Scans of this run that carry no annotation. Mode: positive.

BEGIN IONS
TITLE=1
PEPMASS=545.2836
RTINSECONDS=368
104.1061 5
119.0842 5
130.9727 4
142.8754 5
142.8969 4
142.9389 100
144.9350 6
160.9451 5
216.1211 5
264.2587 4
339.2838 5
368.9303 4
545.2881 79
END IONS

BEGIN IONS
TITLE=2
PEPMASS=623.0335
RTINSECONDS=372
125.9920 5
204.9711 4
247.9274 4
269.9364 5
289.9443 8
291.9350 7
311.9494 5
329.9565 5
331.9531 14
333.9407 4
349.9543 4
351.9602 10
353.9576 5
354.9406 4
393.9716 24
395.9602 5
411.9813 4
413.9759 14
415.9742 13
455.9863 19
457.9820 5
475.9926 22
477.9854 39
478.9910 5
540.0071 100
541.0077 10
558.0181 32
623.0339 94
END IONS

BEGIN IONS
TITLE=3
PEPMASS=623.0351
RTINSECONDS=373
168.0019 5
204.9772 5
245.9368 5
289.9446 11
290.0047 4
329.9575 5
331.9512 17
333.9533 7
349.9678 8
351.9617 13
352.9372 5
353.9577 5
371.9690 4
393.9709 31
413.9728 17
415.9724 18
455.9852 18
457.9898 6
475.9935 23
477.9901 37
478.9834 7
493.9985 5
540.0057 100
541.0065 13
558.0185 37
559.0191 5
602.0241 5
623.0310 92
END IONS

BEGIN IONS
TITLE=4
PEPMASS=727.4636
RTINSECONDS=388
184.0465 5
184.0718 13
218.1539 3
234.1139 3
262.9329 3
338.1957 4
353.2542 3
421.2292 3
727.4629 100
END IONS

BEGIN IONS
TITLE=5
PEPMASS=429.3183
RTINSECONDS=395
99.0443 89
147.1143 100
159.1077 91
END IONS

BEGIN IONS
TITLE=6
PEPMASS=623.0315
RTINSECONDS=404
125.9870 4
245.9343 3
287.9475 5
289.9508 5
291.9360 4
311.9512 3
329.9546 4
331.9517 10
351.9571 5
353.9508 4
373.9656 4
393.9700 27
411.9775 5
413.9726 13
414.9630 4
415.9717 17
455.9877 15
457.9847 5
475.9919 16
477.9152 7
477.9844 29
478.9907 7
539.9319 11
540.0072 92
541.0138 15
558.0186 33
559.0211 5
623.0313 100
END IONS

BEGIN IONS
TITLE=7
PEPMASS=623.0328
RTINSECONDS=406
248.9789 6
269.9303 6
290.9303 6
291.9308 6
309.9522 7
311.9461 5
329.9555 6
331.9541 12
333.9471 5
349.9658 6
351.9593 10
353.9471 5
373.9650 8
393.9742 26
395.9627 5
413.9770 15
415.9664 12
455.9922 23
457.9776 8
475.9928 18
477.0090 5
477.9904 36
494.0128 5
540.0098 100
540.9946 16
557.9567 6
558.0159 35
623.0315 90
END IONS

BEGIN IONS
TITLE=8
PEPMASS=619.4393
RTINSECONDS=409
125.9943 6
245.9338 7
274.9226 5
287.9535 6
289.9356 7
291.9437 7
329.9603 7
331.9500 10
351.9601 9
353.9564 6
393.9641 28
394.9716 5
413.9772 14
414.9709 6
415.9741 13
416.9575 5
416.9803 5
455.9817 21
457.9765 12
475.9924 23
477.9960 34
478.9888 9
496.0074 5
540.0045 100
541.0137 11
558.0151 38
602.0275 6
619.4420 81
END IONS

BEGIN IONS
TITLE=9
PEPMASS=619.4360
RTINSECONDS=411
204.9728 4
245.9270 6
287.9529 5
289.9448 5
291.9275 6
292.9261 6
311.9500 6
331.9470 8
333.9622 4
349.9596 5
351.9651 6
353.9539 9
393.9678 26
395.9621 4
413.9737 15
415.9700 20
455.9435 9
455.9882 20
457.9815 6
475.9935 28
477.9130 7
477.9852 47
495.9797 4
540.0084 88
540.9908 7
558.0175 37
602.0021 5
619.4418 100
END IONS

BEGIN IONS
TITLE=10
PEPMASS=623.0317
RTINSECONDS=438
204.9715 8
245.9416 6
269.9340 6
287.9402 8
289.9453 8
291.9400 6
292.9217 8
309.9499 6
331.9546 14
351.9577 15
352.9442 9
353.9535 8
373.9515 6
393.9689 26
395.9707 6
413.9672 16
414.9601 6
415.9720 20
455.9901 28
475.9909 29
476.9987 6
477.9875 53
478.9665 7
539.8970 7
540.0072 100
541.0022 17
558.0195 34
623.0320 97
END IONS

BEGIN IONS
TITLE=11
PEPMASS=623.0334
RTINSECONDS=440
125.9910 9
204.9740 4
245.9353 5
289.9450 6
291.9388 8
292.9199 5
311.9488 6
329.9521 5
331.9537 19
332.9436 4
351.9598 13
352.9438 4
391.9821 5
393.9733 26
413.9749 17
415.9699 12
455.9883 22
457.9900 9
475.9915 24
477.9917 45
478.9891 7
496.0001 4
540.0055 100
541.0107 10
542.0071 4
557.9648 7
558.0155 41
623.0306 74
END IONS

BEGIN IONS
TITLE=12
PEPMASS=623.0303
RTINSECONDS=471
226.9600 5
247.9331 5
269.9319 5
287.9494 8
309.9601 6
311.9462 7
329.9544 6
331.9565 9
333.9174 5
351.9575 12
352.9445 6
373.9658 7
393.9691 19
395.9740 5
411.9856 7
413.9766 11
415.9686 9
416.9665 5
455.9889 21
457.9912 9
475.9889 31
477.9876 45
478.9949 11
539.9226 10
540.0048 100
541.0027 9
558.0178 45
623.0336 87
END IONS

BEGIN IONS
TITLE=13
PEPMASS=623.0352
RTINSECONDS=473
269.9341 6
274.9333 6
287.9449 6
289.9413 13
290.9311 11
291.9336 8
329.9617 6
331.9525 9
333.9508 7
349.9637 6
351.9618 11
353.9467 8
393.9707 35
395.9689 7
413.9710 18
414.9691 7
415.9412 6
415.9773 19
433.9891 6
455.9844 21
457.9839 8
475.9929 26
477.9866 46
479.0027 6
540.0060 100
541.0085 17
558.0176 43
623.0330 94
END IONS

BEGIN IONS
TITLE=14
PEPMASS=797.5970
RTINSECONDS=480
146.9832 16
147.9746 5
184.0758 100
185.0767 9
329.2443 12
330.0570 4
401.3359 10
736.4448 5
736.5290 5
737.4539 6
737.5181 11
738.5143 5
749.5188 5
794.5261 5
795.6483 6
END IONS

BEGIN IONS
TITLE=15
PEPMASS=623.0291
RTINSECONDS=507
158.9686 6
204.9737 8
216.9259 6
226.9499 18
267.9435 6
269.9418 5
289.9448 5
292.8921 5
329.9585 5
331.9540 14
333.9477 6
351.9573 10
391.9737 5
393.9675 15
411.9832 7
413.9739 19
415.9703 14
455.9930 19
475.9960 20
477.9412 8
477.9848 30
478.9896 9
494.0093 5
539.9205 11
540.0052 100
541.0043 9
558.0070 24
623.0353 70
END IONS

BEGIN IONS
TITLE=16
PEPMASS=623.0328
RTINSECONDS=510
168.0089 7
204.9767 8
216.9107 6
226.9560 10
245.9310 9
274.9299 6
289.9404 10
331.9508 18
351.9564 9
353.9375 10
354.9311 5
371.9606 6
391.9469 6
393.9240 7
393.9672 26
413.9739 13
414.9630 8
415.9647 10
416.9504 7
455.9910 17
457.9639 7
475.9975 21
477.9831 26
540.0046 97
541.0015 13
541.9993 8
558.0204 36
623.0263 100
END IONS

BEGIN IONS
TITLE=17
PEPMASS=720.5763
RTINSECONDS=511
97.0689 3
174.9588 7
184.0106 3
184.0729 100
184.8886 4
185.0545 4
185.0786 6
186.0692 3
200.9506 10
226.8315 3
226.9474 3
242.9346 3
243.9431 4
244.9600 4
244.9832 7
252.2658 4
252.8717 4
310.9331 6
312.9495 3
315.0132 3
378.9104 5
383.2943 3
461.2048 3
577.5173 3
656.3384 3
END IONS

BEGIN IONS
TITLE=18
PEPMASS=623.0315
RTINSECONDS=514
200.9510 10
204.9798 10
216.9222 31
226.9447 7
247.9305 14
291.9336 7
311.9542 8
329.9586 7
331.9547 7
332.9267 6
351.9504 8
391.9810 8
393.9682 33
395.9670 8
411.9815 7
413.9729 22
415.9777 15
433.9774 8
455.9938 11
457.9984 11
475.9922 22
477.9737 35
539.9061 9
540.0091 100
540.9875 15
541.9916 6
558.0186 41
623.0355 94
END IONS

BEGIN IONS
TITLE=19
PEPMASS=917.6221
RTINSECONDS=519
146.9836 18
158.9698 14
216.9076 11
219.1701 19
226.9490 22
259.1673 21
370.8916 10
415.1709 93
416.1307 16
416.1733 28
471.2346 100
472.2411 34
473.2601 11
527.2938 81
528.3040 30
563.2003 18
563.2311 20
581.1791 10
581.2348 33
619.2936 18
620.2864 11
637.2964 13
639.4028 10
721.4730 12
723.4891 12
731.4105 35
780.5574 19
782.5789 22
END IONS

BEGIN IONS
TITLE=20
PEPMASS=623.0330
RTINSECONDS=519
200.9387 7
204.9788 9
216.9181 12
226.9528 24
248.9855 10
287.9420 8
288.9308 9
289.9383 14
291.9365 7
294.9376 7
329.9631 7
331.9443 9
333.9523 12
349.9572 10
351.9168 9
351.9636 21
353.9564 9
354.9525 9
393.9721 26
413.9736 18
415.9654 31
455.9872 21
457.9800 12
475.9931 24
477.9868 38
540.0084 84
558.0221 30
623.0344 100
END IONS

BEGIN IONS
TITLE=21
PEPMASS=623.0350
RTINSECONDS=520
125.9916 9
158.9664 8
204.9656 9
216.9232 22
226.9504 15
227.9607 7
272.9396 8
289.8676 7
289.9419 15
290.9242 7
329.9645 7
331.9485 10
351.9552 16
353.9353 7
371.9736 11
393.9299 8
393.9665 21
395.9736 12
413.9745 19
415.9763 15
455.9892 33
475.9920 32
477.9896 31
539.9409 9
540.0034 89
541.0192 12
558.0175 21
623.0328 100
END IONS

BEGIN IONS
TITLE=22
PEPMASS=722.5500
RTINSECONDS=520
120.9868 4
125.0089 5
158.9547 5
158.9671 6
174.9572 5
184.0288 5
184.0728 100
185.0803 14
186.0794 4
200.9336 4
200.9543 9
216.9217 10
242.9392 5
244.9786 12
252.8731 4
270.9686 4
314.9402 4
347.7876 6
381.9473 4
626.5208 5
720.5881 6
722.5444 46
END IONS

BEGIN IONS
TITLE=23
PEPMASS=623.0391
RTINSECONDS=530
216.9189 21
218.9180 14
226.9534 30
267.9440 9
270.9729 10
287.9410 9
290.9367 11
291.9429 11
309.9561 10
331.9465 19
351.9518 11
352.8077 9
352.9403 10
371.9669 11
393.9721 46
395.9632 10
413.9793 48
415.9768 23
416.9598 9
455.9896 38
456.9937 9
475.9875 29
477.9894 54
494.0079 13
519.9866 9
540.0044 100
541.0017 20
558.0156 42
END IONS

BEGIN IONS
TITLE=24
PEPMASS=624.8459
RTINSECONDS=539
125.9876 2
158.9677 8
184.8861 2
200.9530 3
216.9219 11
218.9195 3
226.9467 11
227.9637 2
287.9491 2
331.9421 3
334.9308 3
351.9557 3
393.9732 6
395.9663 2
411.9803 3
413.9810 4
415.9708 3
455.9842 7
457.9754 4
475.9983 6
477.9828 4
539.9244 2
540.0041 19
541.0121 4
558.0167 7
621.8765 5
622.0278 100
623.0339 16
END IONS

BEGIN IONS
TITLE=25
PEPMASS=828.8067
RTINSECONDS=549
158.9696 18
184.0750 8
200.9354 6
200.9515 8
216.8918 10
216.9209 26
217.9254 8
218.9097 13
226.9531 100
227.9568 6
232.8969 6
249.8729 14
284.9161 6
294.9397 9
336.9167 7
352.8888 16
354.9039 21
362.9335 8
420.8846 20
421.8786 10
422.8905 8
430.8843 6
434.8474 6
488.8793 10
514.8916 5
780.5495 7
END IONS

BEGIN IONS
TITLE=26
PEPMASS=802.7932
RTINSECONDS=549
107.0896 5
134.9989 9
135.1131 6
146.9805 8
158.9667 25
184.0789 27
200.9518 51
216.9280 6
226.9532 100
227.9485 11
270.9811 20
294.9347 16
315.0125 6
326.8961 13
336.9245 24
342.9048 7
362.9042 7
386.8645 6
389.7261 6
396.8755 6
430.9047 8
437.1770 6
528.8788 7
530.8618 8
544.2181 7
625.5164 7
708.8472 6
747.4944 7
END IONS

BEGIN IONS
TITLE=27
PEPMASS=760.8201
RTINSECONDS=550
109.0985 1
124.9963 2
132.9884 1
135.0020 1
158.9362 2
158.9629 4
184.0266 3
184.0727 100
185.0775 4
198.9718 1
200.9533 4
202.9441 1
216.9242 14
218.9171 3
219.1141 1
223.9152 2
226.9521 24
294.9301 1
327.2362 1
352.8204 2
352.8903 5
354.8744 2
362.8483 1
362.9280 3
382.2851 1
420.8870 2
439.8137 1
758.4974 1
END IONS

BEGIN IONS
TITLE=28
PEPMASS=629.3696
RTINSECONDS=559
158.9589 6
162.0218 6
197.9037 5
200.9548 13
216.9285 5
226.9487 15
233.9082 5
302.0145 6
319.2050 6
352.1289 7
352.8952 6
424.3133 6
629.3647 100
END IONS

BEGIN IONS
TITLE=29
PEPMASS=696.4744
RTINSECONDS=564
156.9457 1
158.9587 6
166.0909 1
191.0283 2
200.9497 5
216.9165 6
217.0812 2
218.9206 8
226.0032 2
226.9536 16
309.2809 2
326.8808 2
352.8961 3
354.8750 2
368.8838 2
430.8593 2
560.3162 2
560.5015 100
561.3864 3
561.5024 37
562.5037 8
659.5201 2
693.4477 2
END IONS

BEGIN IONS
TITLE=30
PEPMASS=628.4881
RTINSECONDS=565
114.0625 3
158.9635 4
173.0178 3
176.0266 2
216.9204 6
218.8999 3
218.9213 6
226.9531 15
264.2596 2
290.9792 2
354.9753 2
559.3692 3
560.3248 3
560.4976 100
561.4067 2
561.5027 47
562.4230 2
562.5087 7
625.5065 3
END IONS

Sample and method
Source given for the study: animalia
Mass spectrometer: maXis
Preparation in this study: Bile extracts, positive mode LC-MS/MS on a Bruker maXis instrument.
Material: bile
Method: positive mode LC-MS/MS, maXis
Data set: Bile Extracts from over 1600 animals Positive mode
